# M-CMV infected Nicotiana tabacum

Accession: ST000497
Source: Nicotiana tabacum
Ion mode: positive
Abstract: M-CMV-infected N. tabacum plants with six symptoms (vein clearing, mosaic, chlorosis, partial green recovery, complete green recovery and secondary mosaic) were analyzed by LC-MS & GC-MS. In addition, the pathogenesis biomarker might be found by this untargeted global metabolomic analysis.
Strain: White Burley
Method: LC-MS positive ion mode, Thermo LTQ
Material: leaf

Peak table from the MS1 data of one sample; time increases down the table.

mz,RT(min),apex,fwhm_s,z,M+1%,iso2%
154.7,0.02,5.0e5,2,-,-,-
136.9,0.02,2.7e5,2,-,-,-
151.0,0.02,1.7e5,2,-,-,-
168.9,0.02,1.4e5,2,-,-,-
164.9,0.02,1.4e5,2,-,-,-
182.8,0.02,1.3e5,2,-,-,-
106.0,0.54,1.1e5,5,-,-,-
156.0,0.55,1.1e5,2,-,-,-
183.1,0.55,8.0e4,5,-,-,-
166.7,0.55,4.9e6,5,1,3,-
138.8,0.55,4.4e6,4,1,2,2
150.9,0.55,3.5e6,5,-,-,-
164.8,0.55,8.2e5,5,-,-,-
184.5,0.55,6.5e5,5,-,-,-
134.9,0.55,1.8e5,5,-,-,-
262.7,0.55,1.5e5,5,-,-,-
249.9,0.55,1.1e5,6,-,-,-
164.2,0.55,1.1e5,5,-,-,-
458.9,0.55,1.0e5,2,-,-,-
183.8,0.55,9.6e4,5,-,-,-
178.1,0.55,9.3e4,5,-,-,-
216.9,0.55,7.3e4,5,-,-,-
122.8,0.56,6.9e6,5,1,14,14
136.8,0.56,1.7e6,5,-,-,-
146.1,0.56,1.3e6,5,1,15,5
152.9,0.56,1.1e6,5,1,6,-
218.8,0.56,9.4e5,5,-,-,-
105.0,0.56,7.2e5,5,-,-,-
156.6,0.56,4.0e5,5,-,-,-
119.0,0.56,3.6e5,5,-,-,-
234.1,0.56,3.4e5,4,-,-,-
220.9,0.56,3.1e5,5,1,23,15
180.2,0.56,3.1e5,4,-,-,-
219.9,0.56,2.7e5,5,-,-,-
248.8,0.56,1.7e5,5,-,-,-
107.0,0.56,1.1e5,5,-,-,-
142.9,0.56,1.0e5,5,-,-,-
212.5,0.56,9.2e4,2,-,-,-
278.3,0.56,7.9e4,4,-,-,-
138.2,0.57,1.2e6,3,-,-,-
180.8,0.57,8.7e5,5,-,-,-
152.0,0.57,7.3e5,5,-,-,-
194.7,0.57,6.9e5,5,-,-,-
148.9,0.57,5.0e5,4,-,-,-
89.1,0.57,3.3e5,6,-,-,-
178.9,0.57,2.8e5,5,-,-,-
232.8,0.57,2.8e5,5,-,-,-
133.0,0.57,2.2e5,5,-,-,-
248.2,0.57,1.1e5,4,-,-,-
252.1,0.57,7.6e4,5,-,-,-
212.8,0.57,7.3e4,4,-,-,-
234.8,0.57,7.7e5,5,1,21,21
120.9,0.57,5.9e5,5,-,-,-
246.9,0.57,1.0e5,5,-,-,-
250.6,0.58,2.2e5,5,-,-,-
156.9,0.59,9.2e4,3,-,-,-
184.9,0.61,1.3e5,2,-,-,-
321.0,0.62,1.6e5,2,1,19,-
186.9,0.62,1.1e5,3,-,-,-
337.0,0.62,9.3e4,2,-,-,-
404.8,0.63,1.0e5,2,1,25,-
542.7,0.63,3.8e5,1,1,16,-
544.8,0.63,1.9e5,1,1,15,30
626.6,0.63,1.4e5,1,1,24,-
628.7,0.63,7.3e4,2,1,39,-
168.8,0.64,1.3e6,2,-,-,-
206.9,0.64,9.3e5,2,1,3,22
290.9,0.64,8.4e5,1,1,6,27
374.8,0.64,4.0e5,2,-,-,-
458.7,0.64,2.9e5,1,-,-,-
376.9,0.64,1.5e5,1,-,-,-
460.7,0.64,1.2e5,1,-,-,-
534.8,0.64,9.7e4,2,-,-,-
526.8,0.64,8.7e4,1,-,-,-
618.8,0.64,8.3e4,2,-,-,-
112.9,0.64,2.8e5,1,-,-,-
197.0,0.64,2.3e5,1,-,-,-
280.9,0.64,2.0e5,2,-,-,-
170.9,0.64,1.8e5,7,-,-,-
364.8,0.64,1.7e5,1,-,-,-
532.7,0.64,1.5e5,1,-,-,-
84.9,0.64,1.5e5,4,-,-,-
366.8,0.64,1.4e5,2,-,-,-
114.8,0.64,1.4e5,1,-,-,-
282.9,0.64,1.4e5,1,-,-,-
112.0,0.64,1.3e5,4,-,-,-
199.0,0.64,1.2e5,2,-,-,-
524.7,0.64,9.0e4,2,1,13,-
219.1,0.65,1.5e5,1,-,-,-
175.1,0.65,1.2e5,1,-,-,-
325.4,0.65,8.0e4,1,-,-,-
189.1,0.65,7.4e4,1,-,-,-
262.5,0.65,7.2e4,3,-,-,-
133.0,0.66,3.3e5,1,-,-,-
225.0,0.66,3.1e5,1,-,-,-
185.1,0.66,2.2e5,2,-,-,-
172.0,0.66,8.6e4,1,-,-,-
184.2,0.66,7.3e4,3,-,-,-
104.0,0.66,4.0e6,3,1,6,4
147.1,0.66,1.2e6,2,-,-,-
134.0,0.66,4.8e5,2,-,-,-
226.1,0.66,1.5e5,2,1,12,-
202.0,0.67,3.1e5,3,-,-,-
187.2,0.67,1.2e5,3,-,-,-
321.0,0.67,9.9e4,2,-,-,-
90.0,0.67,8.5e4,2,-,-,-
170.0,0.68,5.9e5,3,-,-,-
357.1,0.68,3.9e5,2,1,14,5
120.0,0.68,3.5e5,2,1,7,-
188.0,0.68,1.9e5,3,-,-,-
339.2,0.68,1.8e5,2,1,16,9
356.1,0.68,1.5e5,2,-,-,-
375.0,0.68,1.3e5,3,-,-,-
307.0,0.68,9.4e4,2,1,6,-
148.0,0.68,2.0e6,2,1,6,-
334.9,0.68,1.1e5,2,1,11,8
356.3,0.68,1.1e5,3,-,-,-
84.0,0.69,1.5e5,2,-,-,-
290.9,0.69,1.5e5,2,-,-,-
205.1,0.70,1.1e6,4,1,10,-
246.2,0.70,1.2e5,1,-,-,-
145.0,0.70,8.3e4,3,-,-,-
265.1,0.70,7.9e4,1,1,17,-
198.0,0.70,5.4e5,3,1,10,4
169.1,0.70,3.2e5,3,-,-,-
163.0,0.70,2.4e5,4,-,-,-
204.2,0.70,1.9e5,4,-,-,-
114.0,0.70,1.6e5,2,-,-,-
118.0,0.72,4.0e5,3,1,9,-
137.0,0.72,2.9e5,2,-,-,-
138.0,0.73,2.2e5,2,1,13,5
242.1,0.73,1.4e5,2,1,15,-
154.0,0.73,1.7e5,2,-,-,-
92.9,0.73,1.7e5,4,1,7,3
160.0,0.73,1.0e5,2,-,-,-
374.3,0.74,2.0e5,2,-,-,-
246.2,0.74,7.7e4,1,-,-,-
116.0,0.75,6.9e5,2,1,8,-
231.1,0.75,8.4e4,2,1,18,-
86.0,0.76,6.9e5,2,1,6,-
434.1,0.76,5.6e5,2,1,18,4
193.0,0.76,1.9e5,4,1,11,-
417.0,0.76,1.7e5,2,1,20,5
234.2,0.76,1.4e5,2,1,23,-
255.0,0.76,7.8e4,2,-,-,-
272.1,0.77,5.1e5,2,1,10,-
226.1,0.77,3.7e5,3,1,12,-
98.0,0.78,3.4e5,2,1,11,-
286.1,0.78,3.9e5,3,1,19,4
225.0,0.79,7.3e4,2,-,-,-
118.1,0.80,2.4e5,2,-,-,-
210.1,0.80,2.1e6,2,1,9,2
131.1,0.81,5.0e5,2,1,13,-
242.1,0.81,1.4e5,5,1,11,-
184.1,0.81,9.1e4,2,-,-,-
360.1,0.82,5.4e5,2,1,14,4
174.1,0.82,3.0e5,2,-,-,-
175.1,0.82,2.3e5,2,1,12,-
335.1,0.83,2.4e5,2,1,14,3
255.1,0.84,5.7e5,2,1,15,2
168.1,0.84,1.0e5,3,-,-,-
144.1,0.84,2.5e5,2,-,-,-
179.2,0.85,1.3e5,2,-,-,-
150.1,0.86,2.0e5,2,-,-,-
172.1,0.86,9.8e4,3,-,-,-
272.2,0.86,1.2e5,2,1,28,-
102.0,0.87,1.4e6,2,1,6,-
84.0,0.87,1.2e6,2,1,7,-
330.1,0.87,1.9e5,2,1,14,4
152.0,0.88,2.1e6,3,1,6,-
135.0,0.88,3.1e5,3,-,-,-
322.0,0.89,1.7e5,3,1,23,7
136.0,0.91,6.2e6,2,1,7,-
330.2,0.92,1.4e5,2,-,-,-
246.3,0.92,8.8e4,2,1,26,-
146.1,0.96,4.7e5,2,1,9,-
244.1,0.96,3.6e5,3,1,14,-
118.0,0.96,2.0e6,2,1,6,1
130.1,0.99,2.3e5,2,-,-,-
256.1,1.00,3.9e5,2,1,15,3
242.1,1.00,1.4e5,2,1,13,-
279.1,1.01,1.7e5,23,-,-,-
90.9,1.05,8.3e4,13,-,-,-
132.1,1.05,3.5e5,2,-,-,-
168.0,1.06,2.6e5,2,-,-,-
170.0,1.08,5.9e6,2,1,9,1
338.7,1.08,3.9e5,2,1,16,3
130.1,1.08,8.0e4,3,-,-,-
149.1,1.09,1.9e6,2,1,11,-
240.2,1.11,8.6e5,1,1,17,-
102.1,1.11,3.5e5,2,-,-,-
304.3,1.11,2.5e5,2,-,-,-
153.0,1.12,2.5e7,2,1,7,5
304.8,1.12,1.1e6,2,1,15,8
150.1,1.14,3.5e5,2,1,16,-
240.1,1.15,3.8e5,2,1,19,-
356.0,1.15,7.9e4,3,-,-,-
179.1,1.16,4.5e5,1,1,15,-
163.1,1.16,8.4e7,2,1,10,1
324.8,1.16,4.2e6,1,1,16,2
323.4,1.16,3.1e5,2,-,-,-
195.2,1.16,1.5e5,2,-,-,-
174.1,1.16,1.1e5,2,-,-,-
324.0,1.17,8.5e5,2,-,-,-
360.9,1.17,3.0e5,2,-,-,-
235.9,1.18,1.6e5,7,-,-,-
93.0,1.20,6.2e5,4,1,5,1
222.0,1.20,3.0e5,2,-,-,-
174.2,1.26,1.0e5,2,1,18,-
210.0,1.26,2.1e6,5,1,8,2
193.0,1.26,2.0e5,5,1,12,-
401.7,1.26,1.7e5,2,1,11,-
438.0,1.27,1.3e5,6,1,26,-
202.2,1.29,5.8e5,2,1,13,-
159.1,1.29,7.5e4,19,-,-,-
124.0,1.31,3.3e5,2,1,8,-
357.2,1.31,1.6e5,1,1,23,5
179.1,1.32,6.7e5,2,1,14,-
332.3,1.32,4.0e5,2,1,18,4
338.9,1.32,9.6e4,2,-,-,-
256.1,1.32,7.8e4,2,1,16,-
161.1,1.32,6.8e6,2,1,14,-
320.8,1.32,1.8e5,2,-,-,-
321.9,1.32,1.2e5,2,-,-,-
233.9,1.32,1.2e5,2,-,-,-
266.9,1.32,8.3e4,2,1,12,-
147.0,1.33,1.3e5,2,-,-,-
130.1,1.33,9.2e4,2,1,18,-
340.9,1.34,1.2e5,2,1,32,8
91.0,1.34,8.2e4,17,-,-,-
186.1,1.36,6.6e6,2,1,9,2
323.2,1.36,8.9e4,3,-,-,-
138.0,1.37,2.7e6,2,1,10,1
371.1,1.37,5.2e5,2,1,36,7
370.4,1.37,1.4e5,4,-,-,-
367.1,1.37,1.2e5,2,1,17,-
322.9,1.37,8.8e4,5,-,-,-
182.1,1.38,5.9e5,2,1,12,-
488.9,1.38,3.3e5,1,1,25,-
430.0,1.38,1.7e5,2,1,19,5
425.9,1.38,7.4e4,2,1,22,-
245.0,1.39,7.2e5,2,1,10,3
262.0,1.39,1.3e5,2,1,21,-
330.2,1.41,8.2e4,2,1,18,-
256.1,1.42,3.1e5,2,1,12,5
95.8,1.42,1.7e5,4,-,-,-
136.0,1.42,1.7e5,2,-,-,-
168.1,1.45,1.3e5,2,-,-,-
226.1,1.45,1.2e5,2,1,14,8
102.1,1.45,8.2e4,18,-,-,-
205.0,1.45,2.7e5,3,1,12,-
176.0,1.47,1.5e5,2,-,-,-
96.2,1.47,3.3e5,4,-,-,-
132.1,1.48,2.0e6,2,1,8,1
166.1,1.48,1.2e5,2,-,-,-
268.2,1.49,1.3e5,2,1,14,-
135.0,1.53,3.1e7,2,1,6,1
268.3,1.53,4.7e5,2,-,-,-
348.2,1.53,2.3e5,2,1,13,6
412.7,1.53,8.2e4,3,-,-,-
207.3,1.53,7.4e4,2,-,-,-
269.0,1.54,1.6e6,2,1,13,2
208.0,1.54,1.8e5,2,-,-,-
413.0,1.54,9.0e4,3,1,33,-
132.1,1.54,2.3e6,2,1,7,-
266.0,1.54,2.2e5,2,1,19,-
284.1,1.56,3.1e5,2,1,12,5
180.1,1.57,8.1e4,4,-,-,-
168.0,1.58,3.3e5,2,-,-,-
126.1,1.59,9.7e4,2,-,-,-
96.1,1.61,4.6e5,2,-,-,-
169.1,1.64,2.9e5,2,1,11,-
237.6,1.65,2.1e5,2,-,-,-
474.5,1.65,1.2e5,2,1,28,5
88.1,1.66,1.4e5,2,-,-,-
95.8,1.67,3.0e5,7,-,-,-
270.0,1.68,1.7e5,2,1,15,-
238.1,1.71,9.3e4,3,1,18,8
88.0,1.72,1.5e7,2,1,5,-
160.9,1.72,1.9e5,3,-,-,-
211.0,1.72,9.0e4,2,-,-,-
358.2,1.73,1.7e5,2,1,14,-
789.6,1.76,7.6e4,2,1,42,12
270.1,1.77,3.0e5,1,1,14,4
282.1,1.77,2.8e5,2,1,15,-
220.1,1.82,1.1e6,2,1,11,6
439.0,1.82,1.8e5,1,1,23,17
236.9,1.82,1.7e5,3,-,-,-
96.1,1.85,5.0e5,4,-,-,-
627.6,1.86,1.3e5,2,1,30,9
185.1,1.87,7.7e4,3,-,-,-
174.1,1.90,6.6e6,2,1,10,1
347.0,1.90,3.2e5,1,1,19,-
344.0,1.90,7.7e4,2,-,-,-
173.2,1.90,4.0e6,2,-,-,-
172.2,1.90,2.4e6,2,-,-,-
171.2,1.90,7.3e5,2,-,-,-
346.1,1.90,2.9e5,2,-,-,-
345.1,1.90,2.7e5,2,-,-,-
243.3,1.91,1.1e5,2,-,-,-
627.6,1.92,8.6e4,3,1,34,-
166.1,1.93,6.6e6,2,1,10,1
331.2,1.93,2.8e5,2,1,25,5
188.1,1.93,9.1e4,2,-,-,-
96.0,1.94,5.3e5,8,-,-,-
225.2,1.94,7.4e4,3,-,-,-
219.1,1.97,7.7e4,2,-,-,-
122.0,1.99,9.7e6,2,1,9,-
243.1,1.99,2.1e5,2,1,18,-
194.9,1.99,1.7e5,3,-,-,-
400.0,2.00,8.9e4,3,1,28,-
348.1,2.02,1.7e5,2,1,14,-
212.1,2.04,1.0e5,2,-,-,-
184.1,2.05,1.1e5,2,-,-,-
316.3,2.07,9.8e4,2,1,21,-
220.1,2.10,7.2e5,2,1,10,3
461.1,2.10,9.4e4,2,1,33,-
242.2,2.10,7.6e4,2,1,19,-
250.2,2.14,2.9e5,2,1,18,-
252.0,2.15,1.0e5,2,-,-,-
448.3,2.15,3.4e5,2,1,27,5
280.1,2.19,9.4e4,6,-,-,-
319.3,2.21,3.5e5,2,1,16,3
298.1,2.23,1.0e5,2,1,15,-
306.2,2.23,9.0e4,2,-,-,-
161.0,2.24,3.2e5,2,1,19,-
387.1,2.25,8.4e4,2,1,21,8
210.1,2.25,1.0e7,2,1,12,2
418.4,2.25,4.2e5,2,-,-,-
579.2,2.25,9.3e4,2,1,34,16
419.2,2.26,1.4e6,2,1,24,6
209.2,2.27,8.5e5,2,-,-,-
232.2,2.27,8.0e4,3,1,26,-
205.1,2.28,7.3e5,2,1,14,-
316.3,2.30,4.1e5,2,1,17,2
256.2,2.31,9.5e4,2,1,22,-
545.2,2.34,1.1e5,2,1,23,6
194.0,2.34,1.1e5,2,-,-,-
386.9,2.35,1.9e5,2,1,21,7
102.0,2.35,1.1e5,44,1,13,-
130.1,2.36,8.7e5,2,1,10,-
300.4,2.36,1.0e5,2,-,-,-
318.1,2.37,1.5e5,2,1,18,5
176.1,2.37,1.1e5,2,-,-,-
231.2,2.39,2.1e5,2,-,-,-
190.1,2.40,1.6e5,2,1,13,-
152.1,2.40,7.8e4,3,-,-,-
174.2,2.42,1.1e5,2,1,18,-
95.7,2.46,3.7e5,6,-,-,-
372.0,2.48,1.1e5,3,1,13,-
295.0,2.48,1.0e5,3,-,-,-
195.9,2.52,1.4e5,23,-,-,-
114.0,2.52,7.7e5,2,1,8,-
227.1,2.52,1.6e5,2,1,11,-
300.2,2.54,1.0e5,2,-,-,-
181.1,2.56,1.4e5,3,-,-,-
198.0,2.61,3.3e5,2,1,22,-
197.0,2.62,1.2e6,2,-,-,-
404.0,2.63,2.5e5,2,1,23,9
196.2,2.63,1.5e5,2,-,-,-
192.2,2.63,1.2e5,2,1,14,-
284.1,2.63,1.2e5,2,1,20,22
169.1,2.64,3.4e6,2,-,-,-
170.1,2.64,9.0e5,2,1,16,-
187.0,2.64,7.0e5,2,1,12,-
191.2,2.64,3.6e5,2,-,-,-
359.1,2.64,3.4e5,2,-,-,-
360.1,2.64,2.5e5,2,1,22,5
358.3,2.64,1.4e5,1,-,-,-
186.0,2.64,2.8e6,2,-,-,-
254.1,2.64,7.9e4,2,1,19,-
375.0,2.65,2.3e5,2,1,31,9
352.9,2.65,2.2e5,2,1,10,6
324.2,2.65,1.1e5,2,1,20,-
352.1,2.65,9.2e4,2,-,-,-
185.1,2.66,9.0e6,2,-,-,-
368.9,2.66,3.8e6,2,1,16,3
201.9,2.66,2.8e6,2,1,10,-
391.1,2.66,7.6e5,2,1,25,4
207.1,2.66,5.4e5,2,1,15,-
623.0,2.66,1.7e5,2,1,48,-
367.6,2.66,1.4e5,2,-,-,-
606.1,2.66,8.3e4,2,1,45,-
291.2,2.66,7.2e4,2,-,-,-
368.1,2.67,7.8e5,2,-,-,-
390.4,2.67,2.6e5,2,-,-,-
96.1,2.73,7.8e5,4,-,-,-
344.3,2.73,1.1e5,2,1,19,15
347.4,2.73,9.6e4,2,1,35,10
163.1,2.73,4.3e5,32,-,-,-
195.9,2.75,1.1e5,6,-,-,-
200.1,2.78,3.1e7,2,1,11,-
202.1,2.78,9.7e6,2,1,10,1
398.9,2.78,1.2e6,2,1,29,-
400.9,2.78,9.1e5,2,1,18,16
272.9,2.78,1.6e5,2,-,-,-
478.0,2.78,1.2e5,2,1,40,-
398.3,2.78,2.1e5,2,-,-,-
222.1,2.78,1.3e5,3,1,20,-
224.1,2.79,1.4e5,2,-,-,-
